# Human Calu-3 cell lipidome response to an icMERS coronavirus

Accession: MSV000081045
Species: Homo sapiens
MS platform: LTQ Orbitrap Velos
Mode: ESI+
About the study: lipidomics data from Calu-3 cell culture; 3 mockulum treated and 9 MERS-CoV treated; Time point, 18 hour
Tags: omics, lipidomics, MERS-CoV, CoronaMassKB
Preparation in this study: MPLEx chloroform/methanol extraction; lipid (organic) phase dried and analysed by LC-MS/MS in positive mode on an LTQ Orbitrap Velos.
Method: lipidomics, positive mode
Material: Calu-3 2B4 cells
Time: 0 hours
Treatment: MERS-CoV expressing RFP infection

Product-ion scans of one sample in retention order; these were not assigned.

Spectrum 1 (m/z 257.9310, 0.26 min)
'94.9871': 11
'115.9476': 15
'136.9595': 12
'165.9455': 12
'185.1938': 12
'186.2142': 13
'187.1153': 13
'194.0332': 16
'198.0341': 28
'199.1323': 25
'205.1864': 15
'211.1341': 20
'213.1344': 14
'216.0194': 24
'216.9329': 19
'217.9494': 12
'222.1341': 26
'229.2829': 12
'230.1449': 17
'239.2174': 30
'240.1048': 100
'241.1218': 46

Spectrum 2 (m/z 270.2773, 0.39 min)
'82.9778': 7
'121.1235': 5
'124.1127': 19
'128.9486': 20
'129.9270': 10
'144.8739': 5
'152.1970': 5
'155.9981': 6
'164.2058': 5
'182.0755': 9
'184.1531': 8
'184.9285': 18
'196.9821': 12
'206.8911': 30
'209.0102': 12
'212.2126': 4
'214.0890': 10
'227.1588': 7
'228.0672': 9
'252.1965': 100
'253.2796': 90
'254.0391': 6

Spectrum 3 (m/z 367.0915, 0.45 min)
'108.9646': 3
'134.9811': 3
'184.8316': 3
'205.1592': 5
'241.0576': 5
'250.9463': 5
'263.1320': 5
'271.1144': 7
'275.3466': 4
'284.7191': 5
'291.1614': 3
'304.1440': 4
'307.1378': 4
'309.0593': 100
'310.1544': 5
'311.1837': 6
'330.1808': 3
'331.6919': 5
'340.1712': 35
'346.9800': 3
'349.1702': 33
'350.3194': 4

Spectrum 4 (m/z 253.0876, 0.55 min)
'59.0554': 17
'94.9247': 7
'97.0265': 10
'99.0788': 6
'119.0342': 11
'127.0710': 10
'135.1199': 6
'146.9541': 8
'174.9916': 32
'176.9390': 19
'181.1628': 6
'193.0892': 25
'195.0102': 16
'196.1418': 12
'197.1852': 6
'207.1222': 12
'209.2239': 25
'211.0185': 27
'217.1454': 27
'225.1307': 6
'235.0955': 100
'235.9630': 15

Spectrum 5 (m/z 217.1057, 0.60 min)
'111.1172': 11
'119.1455': 3
'122.9522': 3
'129.0951': 4
'129.9408': 2
'133.1418': 5
'136.0829': 3
'154.9954': 49
'155.8327': 5
'157.1624': 19
'158.1463': 4
'171.1206': 5
'172.9887': 100
'175.9798': 44
'181.1307': 4
'183.9517': 3
'189.2137': 6
'199.0157': 62

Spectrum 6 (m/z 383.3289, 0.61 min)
'121.0159': 8
'155.1281': 8
'157.0898': 8
'163.1645': 16
'191.1603': 12
'198.9775': 8
'210.0993': 9
'219.2208': 12
'247.2914': 20
'271.1707': 12
'285.1124': 10
'298.8584': 13
'300.8333': 15
'323.0413': 33
'324.1286': 10
'328.0747': 18
'337.3446': 11
'338.9639': 15
'340.9954': 15
'357.8932': 8
'365.2015': 100
'365.9477': 22

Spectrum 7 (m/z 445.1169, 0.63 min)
'286.7803': 3
'340.9784': 7
'347.1502': 2
'361.0222': 5
'362.9181': 7
'369.2203': 2
'384.8938': 4
'386.1874': 3
'400.8852': 6
'403.2912': 3
'409.1278': 2
'426.9559': 18
'428.1796': 11
'429.0858': 100
'436.0797': 3

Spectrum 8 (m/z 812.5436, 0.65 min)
'207.9639': 15
'605.6783': 10
'627.7283': 100
'692.7905': 3
'714.9574': 5
'715.7706': 3
'725.6906': 17
'728.2739': 3
'749.8710': 4
'752.8658': 5
'753.6923': 4
'789.1830': 2
'790.8879': 4
'793.4136': 3
'794.7409': 6
'795.3909': 8

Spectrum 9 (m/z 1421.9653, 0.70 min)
'1016.5950': 22
'1246.8151': 100
'1281.4755': 76

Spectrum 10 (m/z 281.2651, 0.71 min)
'96.9627': 5
'109.1117': 8
'123.1522': 4
'128.0775': 7
'135.0439': 7
'139.1222': 5
'142.1433': 4
'153.1808': 4
'170.2133': 7
'177.1828': 7
'184.0984': 11
'185.0710': 9
'195.1679': 5
'221.2823': 5
'223.1656': 4
'239.0320': 11
'245.1700': 12
'246.1429': 37
'247.1960': 49
'263.2433': 37
'264.2101': 100
'265.3091': 92

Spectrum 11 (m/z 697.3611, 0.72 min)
'221.0860': 34
'223.2431': 31
'305.3340': 24
'323.2513': 64
'453.3944': 27
'511.6549': 29
'512.4111': 24
'599.5458': 25
'604.3597': 34
'611.8768': 40
'612.8706': 25
'626.8203': 26
'636.9724': 23
'637.7761': 53
'648.8737': 26
'652.9128': 37
'653.8111': 88
'661.4937': 26
'671.2866': 32
'678.8382': 70
'679.4467': 80
'680.4182': 100

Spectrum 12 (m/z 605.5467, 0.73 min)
'265.2503': 84
'308.1960': 18
'317.3100': 23
'321.3321': 33
'323.2648': 21
'345.2153': 26
'412.3475': 16
'438.4083': 16
'453.0373': 16
'479.0432': 27
'484.3329': 18
'500.9410': 19
'516.9122': 28
'521.0032': 41
'529.7989': 51
'546.4381': 47
'547.2687': 24
'561.8776': 72
'581.9377': 18
'587.1107': 45
'587.9761': 100
'597.1260': 27

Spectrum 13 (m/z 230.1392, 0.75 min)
'128.9268': 23
'132.9205': 24
'137.0614': 6
'144.9522': 19
'170.0856': 100
'185.0517': 26
'188.1552': 39
'188.8876': 39
'194.1254': 11
'203.8927': 28
'213.2072': 80

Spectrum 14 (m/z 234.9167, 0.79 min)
'57.0090': 7
'97.0409': 6
'109.0346': 9
'112.9888': 9
'123.0145': 4
'128.8793': 17
'139.0102': 4
'150.9995': 6
'161.1487': 15
'163.9856': 8
'165.1318': 11
'172.9689': 5
'175.0927': 20
'176.1167': 17
'177.0582': 13
'179.0362': 24
'189.1188': 12
'193.1752': 30
'193.9536': 8
'207.2174': 11
'216.1195': 18
'217.1556': 100

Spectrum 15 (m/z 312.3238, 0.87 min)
'83.0584': 5
'180.0324': 5
'181.1060': 12
'193.1912': 5
'198.9189': 7
'224.2515': 6
'226.9395': 14
'250.0497': 8
'251.1701': 6
'252.2983': 10
'253.1708': 11
'255.1739': 6
'263.1654': 7
'267.2209': 21
'271.1487': 13
'272.0056': 16
'277.2240': 5
'280.1622': 7
'285.2759': 6
'294.3397': 100
'295.2514': 52
'296.1032': 8

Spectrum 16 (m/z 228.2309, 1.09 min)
'88.0416': 29
'111.1227': 6
'116.0983': 12
'117.9600': 16
'128.1375': 7
'152.1585': 7
'154.0935': 7
'155.1961': 6
'157.0583': 13
'158.1838': 7
'170.0746': 9
'170.8481': 5
'175.1636': 24
'182.0463': 18
'186.0171': 14
'192.1283': 16
'193.2024': 39
'195.0908': 6
'200.1884': 30
'204.9866': 9
'210.1629': 100
'211.2356': 43

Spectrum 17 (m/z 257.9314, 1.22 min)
'68.9948': 5
'103.1205': 10
'112.0872': 9
'118.0693': 7
'120.9879': 6
'146.9840': 8
'164.1469': 5
'181.1179': 7
'189.0128': 10
'197.8934': 20
'200.1692': 4
'215.8303': 10
'216.9501': 38
'230.1766': 18
'234.8587': 20
'240.0503': 100
'241.2174': 99

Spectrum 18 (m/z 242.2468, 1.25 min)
'82.1003': 2
'97.1217': 3
'98.0245': 7
'110.0236': 4
'156.0687': 2
'158.0988': 7
'165.1340': 5
'170.0533': 4
'178.2216': 3
'183.9736': 10
'197.1528': 6
'198.0047': 27
'200.0014': 12
'200.9062': 13
'206.0464': 7
'207.1585': 9
'214.1595': 5
'218.9851': 5
'224.0510': 67
'225.1675': 100
'226.2664': 4

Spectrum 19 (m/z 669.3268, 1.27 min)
'295.2893': 100
'327.2227': 25
'339.9716': 64
'419.1223': 26
'441.3055': 32
'447.1264': 27
'484.5416': 37
'548.8353': 23
'584.9799': 43
'587.7630': 27
'588.9484': 40
'607.1006': 42
'608.6710': 23
'609.9171': 48
'611.1856': 23
'625.0220': 47
'626.1418': 100
'646.3151': 65
'647.8046': 53
'651.0151': 97
'652.1425': 47
'654.2516': 34

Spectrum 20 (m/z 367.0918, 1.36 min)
'151.1104': 7
'175.1141': 6
'178.0246': 4
'188.1288': 5
'209.0585': 7
'237.0807': 4
'266.9694': 4
'268.2323': 10
'279.2774': 5
'284.9901': 4
'297.3338': 9
'301.3483': 5
'307.2906': 6
'308.9280': 100
'309.7896': 5
'321.2557': 5
'323.9483': 6
'325.8491': 5
'331.3946': 4
'340.0563': 53
'349.0396': 51
'349.9819': 17

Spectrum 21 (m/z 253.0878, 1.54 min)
'93.0603': 6
'97.0355': 4
'137.0736': 6
'138.0016': 7
'143.0997': 3
'147.0106': 5
'155.1930': 7
'175.0061': 10
'177.1363': 7
'181.1194': 3
'183.1266': 4
'193.0291': 13
'195.1346': 10
'196.2073': 4
'197.1278': 4
'207.1096': 14
'208.0125': 13
'211.0282': 6
'217.2340': 28
'234.0211': 3
'235.2569': 100
'236.0918': 4

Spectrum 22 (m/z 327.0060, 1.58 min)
'133.0864': 3
'174.9809': 11
'177.1690': 2
'244.8909': 3
'250.9499': 100
'252.0750': 2
'253.1058': 3
'254.8801': 3
'267.0908': 3
'283.0584': 2
'309.1787': 16
'310.1895': 3

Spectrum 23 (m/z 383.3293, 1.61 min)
'157.0447': 8
'163.0979': 7
'177.0842': 8
'191.1665': 10
'227.2737': 7
'239.0459': 12
'243.0915': 9
'247.1572': 16
'262.9703': 15
'284.8094': 16
'307.3814': 7
'310.9420': 9
'314.9566': 7
'320.8378': 7
'322.8446': 38
'323.9715': 7
'326.9118': 28
'337.7507': 9
'357.9443': 10
'361.6935': 7
'365.1653': 100
'366.0224': 21

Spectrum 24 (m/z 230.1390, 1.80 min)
'88.0277': 10
'136.0883': 11
'139.0571': 10
'141.0145': 6
'156.1264': 18
'170.1464': 85
'171.1745': 7
'185.2173': 6
'186.1557': 20
'188.2159': 25
'188.9911': 54
'195.0890': 4
'198.1578': 18
'212.1429': 41
'213.0256': 100

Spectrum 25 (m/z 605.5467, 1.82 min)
'137.1335': 9
'265.2343': 31
'297.2814': 7
'321.3643': 15
'341.9880': 8
'465.1389': 7
'513.2714': 8
'520.2180': 13
'520.9667': 16
'527.5373': 7
'531.6077': 15
'536.2321': 6
'543.0033': 15
'544.9703': 13
'561.0156': 9
'561.8769': 18
'569.8002': 15
'579.3086': 14
'580.0947': 12
'587.4191': 12
'588.1582': 38
'605.5535': 100

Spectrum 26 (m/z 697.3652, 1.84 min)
'323.3767': 54
'340.0614': 20
'453.0676': 9
'496.5145': 11
'498.3971': 11
'512.4539': 13
'531.9950': 16
'550.4260': 17
'599.5651': 9
'614.8713': 28
'637.9425': 11
'640.3279': 20
'644.9324': 12
'653.0515': 48
'653.9196': 20
'661.1925': 10
'666.1423': 44
'675.4026': 9
'678.8096': 36
'679.8256': 100
'680.6603': 51
'688.4011': 30

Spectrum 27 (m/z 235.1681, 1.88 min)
'107.0057': 2
'123.0501': 4
'128.9800': 9
'134.9978': 3
'149.0791': 3
'151.1650': 4
'155.0927': 5
'157.0707': 6
'161.1665': 4
'173.1056': 5
'175.1922': 13
'179.1176': 21
'182.1909': 14
'189.0031': 6
'191.0563': 10
'193.0685': 13
'193.8497': 2
'198.2163': 9
'207.0968': 15
'217.2566': 100
'218.1831': 25

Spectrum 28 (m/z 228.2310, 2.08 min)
'128.9159': 3
'155.1693': 3
'157.1509': 8
'170.1746': 7
'172.0780': 5
'175.1900': 36
'182.0457': 8
'183.1956': 3
'183.8573': 10
'185.1910': 3
'186.1398': 21
'187.1270': 8
'193.1955': 23
'198.2296': 5
'210.2436': 41
'211.1941': 100
'212.0796': 6

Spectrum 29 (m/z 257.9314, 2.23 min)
'88.0099': 17
'130.9933': 17
'144.0017': 24
'144.8709': 21
'147.1301': 22
'163.0470': 41
'170.0836': 17
'171.0207': 18
'177.1807': 17
'196.9373': 41
'198.1492': 20
'199.0116': 34
'212.9691': 24
'213.7563': 21
'215.1526': 27
'216.8676': 46
'222.0309': 28
'223.2162': 16
'229.0463': 36
'234.9837': 16
'240.1307': 98
'241.1682': 100

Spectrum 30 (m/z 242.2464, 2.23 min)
'85.9485': 5
'88.0257': 10
'98.9603': 7
'113.1190': 4
'150.1051': 7
'151.1837': 10
'154.9638': 5
'165.1395': 6
'168.0726': 5
'173.0701': 4
'180.1989': 5
'182.9506': 28
'183.8789': 5
'186.0563': 7
'196.0737': 5
'197.8874': 10
'198.8007': 6
'201.0792': 35
'207.2235': 21
'213.2440': 11
'224.2021': 100
'225.0756': 84

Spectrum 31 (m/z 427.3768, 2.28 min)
'101.0289': 3
'110.9582': 7
'129.0777': 15
'185.1395': 22
'203.2086': 7
'269.2469': 100
'269.9584': 3
'287.2964': 30
'297.1142': 5
'306.9564': 6
'315.3494': 21
'328.8865': 8
'342.1310': 4
'342.9699': 5
'344.9638': 3
'350.9612': 3
'364.9760': 5
'367.1124': 6
'383.0762': 6
'384.2676': 3
'409.0712': 9
'410.2211': 8

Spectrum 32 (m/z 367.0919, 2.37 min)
'81.0924': 2
'91.0943': 2
'183.1949': 2
'185.0023': 7
'211.1111': 2
'225.1062': 2
'233.2094': 4
'267.1137': 3
'279.2721': 3
'282.1988': 7
'282.8016': 6
'295.3106': 2
'307.1299': 8
'308.9796': 100
'322.9970': 6
'325.0415': 8
'331.3710': 4
'333.1235': 2
'337.9819': 2
'340.0473': 34
'349.1007': 20
'350.0223': 9

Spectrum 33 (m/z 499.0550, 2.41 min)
'216.1530': 14
'235.1779': 23
'267.1018': 15
'297.1696': 17
'325.2780': 19
'327.3665': 15
'366.1015': 43
'380.0529': 26
'388.7766': 13
'414.0054': 24
'435.9757': 22
'437.0364': 23
'438.1847': 26
'438.9536': 70
'440.1702': 25
'453.9225': 39
'455.0462': 100
'476.8063': 26
'478.0999': 13
'480.8744': 77
'481.6997': 29
'482.4934': 45

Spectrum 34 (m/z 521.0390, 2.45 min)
'151.1591': 17
'221.1264': 17
'267.1463': 23
'340.0985': 22
'363.3878': 16
'391.3459': 45
'436.1244': 55
'436.9189': 33
'438.7447': 38
'440.9179': 20
'458.3150': 30
'461.0614': 46
'461.9548': 21
'462.7408': 18
'463.7210': 16
'477.0095': 51
'478.7510': 19
'494.8909': 29
'498.9616': 29
'502.6644': 93
'503.3282': 100
'504.3038': 97

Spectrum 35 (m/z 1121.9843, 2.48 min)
'427.1641': 48
'509.4802': 60
'903.0613': 43
'960.5475': 53
'981.7142': 12
'1036.6663': 8
'1037.7480': 7
'1058.5778': 68
'1061.0962': 34
'1103.3849': 11
'1104.1444': 36
'1113.3927': 100

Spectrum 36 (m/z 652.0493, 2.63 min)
'197.1276': 3
'264.1676': 3
'325.0952': 5
'335.2106': 2
'341.3471': 3
'369.0835': 12
'381.4345': 2
'397.4225': 3
'448.9943': 100
'532.2795': 3
'554.0643': 7
'554.9078': 4
'565.3589': 2
'606.2553': 3
'621.0038': 5
'634.3475': 14
'635.1948': 9
'640.8234': 19

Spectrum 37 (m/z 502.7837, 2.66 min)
'281.0053': 21
'309.1225': 7
'344.1060': 15
'348.8334': 16
'404.8791': 49
'422.8907': 9
'439.2415': 14
'440.3704': 7
'441.4074': 7
'443.1019': 15
'446.1952': 10
'457.0694': 18
'459.3985': 9
'467.3435': 26
'469.3521': 7
'475.9291': 10
'484.4243': 39
'485.4269': 83
'486.3484': 20
'491.7089': 21
'494.0551': 100
'495.0509': 18

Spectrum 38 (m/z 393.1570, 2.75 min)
'107.8710': 6
'138.9243': 7
'248.9503': 18
'257.1331': 6
'273.7779': 6
'290.1558': 20
'337.0231': 100
'352.0891': 5
'355.1370': 6
'365.2490': 7

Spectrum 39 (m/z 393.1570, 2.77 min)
'113.1084': 5
'149.0406': 9
'163.0601': 5
'199.0462': 5
'207.2231': 7
'227.1240': 7
'262.1253': 6
'290.3126': 5
'291.2779': 5
'319.3425': 4
'335.2787': 9
'337.0522': 94
'347.2690': 21
'348.2300': 11
'354.8976': 9
'357.3686': 10
'359.2463': 6
'360.9865': 27
'375.1868': 100
'376.2326': 16
'377.0782': 9
'385.2856': 5

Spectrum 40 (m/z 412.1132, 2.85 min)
'140.9563': 7
'158.9911': 5
'194.0023': 100
'194.7902': 2
'236.0522': 14
'243.0222': 13
'285.0636': 8
'313.1389': 6
'341.0783': 6
'359.0857': 40
'367.2257': 4
'377.0378': 5
'393.2876': 2
'394.3000': 3
'395.1898': 3

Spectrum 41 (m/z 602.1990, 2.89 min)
'136.0056': 9
'215.1837': 7
'268.0454': 100
'407.2163': 8
'408.3074': 8
'420.2943': 4
'446.1057': 3
'479.2915': 6
'493.9109': 3
'521.4415': 3
'539.4340': 7
'549.6226': 3
'557.3885': 7
'566.5840': 5
'567.3621': 40
'568.2043': 3
'575.4921': 3
'583.5765': 4
'584.4659': 34
'585.4364': 70
'590.6207': 5
'593.7358': 6

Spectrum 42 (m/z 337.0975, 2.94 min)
'91.0534': 3
'106.8674': 1
'121.0894': 1
'160.0418': 7
'161.0462': 3
'162.0377': 20
'176.0543': 2
'176.0699': 14
'177.0730': 3
'178.0748': 2
'183.9934': 1
'190.8243': 2
'191.0636': 4
'217.0610': 2
'219.0582': 8
'235.1072': 3
'291.0917': 2
'293.2411': 2
'337.1015': 100

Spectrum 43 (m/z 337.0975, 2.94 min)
'159.9745': 26
'161.0043': 22
'161.9580': 100
'176.0832': 76
'177.1086': 25
'178.0660': 12
'217.0623': 10
'218.1488': 10
'219.0472': 38
'231.1459': 6
'235.1002': 42
'239.1956': 4
'241.0803': 4
'249.1511': 6
'253.1563': 5
'277.2372': 12
'278.1094': 6
'281.1448': 6
'291.1852': 19
'301.2042': 7
'309.2857': 5
'319.1756': 76

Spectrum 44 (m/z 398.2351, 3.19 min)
'104.0712': 9
'133.0574': 15
'183.9629': 19
'195.2110': 8
'213.0581': 9
'257.2171': 25
'279.1400': 22
'295.2549': 15
'300.2954': 9
'301.3641': 16
'329.3019': 10
'338.2769': 11
'346.0484': 8
'353.3564': 18
'354.3179': 16
'363.2230': 53
'376.2951': 19
'379.6553': 12
'380.3026': 100
'381.3183': 76
'389.1597': 12
'390.1845': 48

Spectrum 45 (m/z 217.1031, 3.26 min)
'83.0647': 29
'85.0848': 13
'96.9773': 17
'98.0673': 64
'99.1118': 9
'100.1124': 10
'111.0649': 25
'113.1279': 24
'125.0089': 10
'138.1175': 78
'142.0883': 10
'155.0787': 100
'156.1294': 60
'157.1623': 23
'161.0735': 24
'172.2106': 40
'173.0203': 57
'175.1165': 10
'184.1483': 12
'187.1499': 38
'199.1072': 100
'200.1519': 26

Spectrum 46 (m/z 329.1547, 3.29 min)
'122.9648': 16
'125.0367': 2
'136.9728': 28
'137.9928': 5
'152.0242': 2
'165.0601': 4
'181.0727': 23
'183.0546': 22
'195.0693': 29
'197.0797': 34
'237.0943': 5
'239.0918': 6
'246.9858': 13
'251.0547': 3
'253.0331': 5
'255.1345': 100
'255.8482': 3
'269.1620': 5
'311.2212': 3

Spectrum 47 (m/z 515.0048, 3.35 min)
'181.0931': 16
'211.1192': 16
'237.0850': 17
'251.1684': 20
'309.2098': 48
'311.2692': 27
'325.3229': 29
'351.1198': 24
'367.2964': 35
'383.2651': 69
'385.3919': 16
'427.3849': 18
'433.0659': 83
'441.3110': 100
'455.2681': 65
'457.2278': 25
'471.1552': 18
'483.4220': 16
'497.5123': 59
'498.3683': 40
'505.9427': 24
'506.8510': 21

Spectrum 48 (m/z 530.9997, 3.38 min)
'177.0877': 17
'195.1515': 12
'210.1359': 11
'227.1045': 15
'231.1846': 11
'283.1727': 10
'327.2778': 12
'329.3624': 18
'392.2297': 21
'394.0805': 10
'425.4724': 13
'443.3219': 25
'449.1648': 15
'471.2704': 14
'487.1945': 13
'498.9219': 15
'499.7656': 11
'503.2807': 14
'508.5159': 22
'513.3281': 100
'514.1919': 31
'522.2135': 25

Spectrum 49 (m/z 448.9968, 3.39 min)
'123.1283': 12
'128.8376': 9
'142.9585': 21
'149.0585': 15
'255.2137': 16
'290.3170': 18
'309.1801': 20
'311.0329': 23
'318.1821': 26
'335.3196': 22
'361.7791': 29
'365.2884': 17
'367.0283': 9
'386.7878': 16
'393.2536': 100
'405.2510': 16
'414.4754': 11
'428.9852': 11
'430.8078': 29
'432.3126': 44
'433.1733': 17
'441.2585': 26

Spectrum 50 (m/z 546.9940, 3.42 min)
'171.0454': 51
'339.3450': 25
'375.2139': 13
'410.1959': 23
'431.3004': 16
'449.1174': 35
'469.7141': 23
'481.4193': 15
'485.1060': 15
'487.4507': 15
'489.0145': 23
'501.2497': 26
'503.1772': 14
'512.0491': 15
'515.1714': 26
'516.3515': 27
'520.9069': 19
'527.0067': 55
'528.4036': 23
'529.2393': 100
'530.2042': 36
'538.8558': 25

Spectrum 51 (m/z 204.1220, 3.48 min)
'98.0966': 6
'101.0459': 12
'116.0606': 5
'117.1293': 3
'132.0492': 4
'144.1210': 17
'145.0104': 100
'146.0193': 2
'158.1712': 2
'162.0989': 10
'169.0008': 7
'171.1134': 3
'172.2146': 4
'175.1590': 3
'186.1296': 25
'187.0347': 18

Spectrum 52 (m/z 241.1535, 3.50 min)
'95.1115': 6
'109.0405': 5
'121.0603': 6
'123.1157': 8
'132.9991': 10
'135.0836': 31
'140.1040': 4
'152.9549': 8
'171.2151': 6
'177.0719': 7
'179.0816': 8
'183.1408': 4
'195.1448': 33
'196.1165': 86
'197.9828': 4
'199.0873': 9
'205.1462': 36
'209.2491': 7
'211.2346': 7
'220.8350': 6
'223.0357': 100
'223.8026': 8

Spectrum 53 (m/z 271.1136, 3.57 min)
'88.0898': 7
'95.0003': 9
'109.0251': 11
'113.1229': 10
'123.0585': 18
'127.0683': 13
'151.0485': 11
'153.0712': 16
'171.1839': 20
'175.1928': 13
'181.1259': 47
'187.1818': 11
'194.1610': 8
'197.1349': 46
'209.0994': 27
'225.2737': 49
'227.0670': 14
'235.1828': 21
'239.2911': 8
'241.1570': 13
'253.2508': 100
'254.2601': 21

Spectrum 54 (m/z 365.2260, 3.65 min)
'101.0177': 10
'122.9575': 8
'137.0806': 15
'143.1324': 9
'184.9450': 12
'194.0989': 14
'195.0185': 8
'211.1601': 8
'215.0717': 16
'217.0226': 12
'223.0254': 13
'225.9837': 9
'227.2823': 8
'265.7125': 9
'277.0565': 10
'280.0848': 8
'283.8445': 14
'290.3269': 12
'293.1472': 10
'333.3642': 14
'347.0869': 100
'348.0186': 54

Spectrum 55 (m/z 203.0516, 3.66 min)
'101.0117': 1
'115.9899': 1
'126.0603': 1
'128.9524': 1
'148.1006': 1
'150.0400': 2
'203.0518': 100

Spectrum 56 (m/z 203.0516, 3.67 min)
'61.9678': 6
'99.0120': 5
'102.0812': 100
'102.9939': 21
'116.0889': 32
'126.0462': 3
'128.0373': 4
'140.1242': 6
'143.0274': 6
'145.1714': 5
'146.1909': 18
'150.0719': 36
'153.1668': 6
'154.0817': 5
'158.0103': 8
'159.0484': 6
'161.1624': 24
'170.0409': 15
'170.9843': 8
'185.2202': 25
'186.1560': 32

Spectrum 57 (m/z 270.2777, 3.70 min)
'95.9763': 1
'131.1714': 1
'136.0612': 19
'137.0645': 7
'138.0629': 2
'138.0680': 2
'163.0142': 1
'180.1743': 4
'198.2251': 1
'211.9571': 1
'212.0959': 1
'212.8898': 1
'253.1629': 1
'253.2276': 3
'270.2780': 100

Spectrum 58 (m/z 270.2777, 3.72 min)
'135.9108': 11
'137.0937': 5
'138.0539': 2
'155.1029': 2
'180.1551': 14
'252.1464': 13
'253.1680': 100

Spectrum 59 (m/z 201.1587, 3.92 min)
'74.0225': 100
'100.0979': 4
'102.0524': 14
'112.0765': 4
'123.0766': 16
'138.0390': 60
'144.9100': 4
'153.0858': 2
'155.1535': 3
'156.0985': 36
'160.0030': 5
'168.0794': 32
'171.0738': 10
'173.1079': 12
'183.0937': 15
'184.0903': 16

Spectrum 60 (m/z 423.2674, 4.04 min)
'179.2041': 16
'209.0954': 11
'213.1626': 18
'326.1143': 18
'329.1755': 16
'337.2501': 13
'338.2718': 35
'339.2204': 14
'341.1466': 27
'347.2915': 29
'361.1445': 28
'363.2196': 32
'364.0235': 12
'365.1716': 75
'379.2841': 18
'387.1994': 20
'391.2636': 18
'405.2101': 100
'406.1355': 42
'414.0265': 43
'414.7590': 28
'415.4875': 18
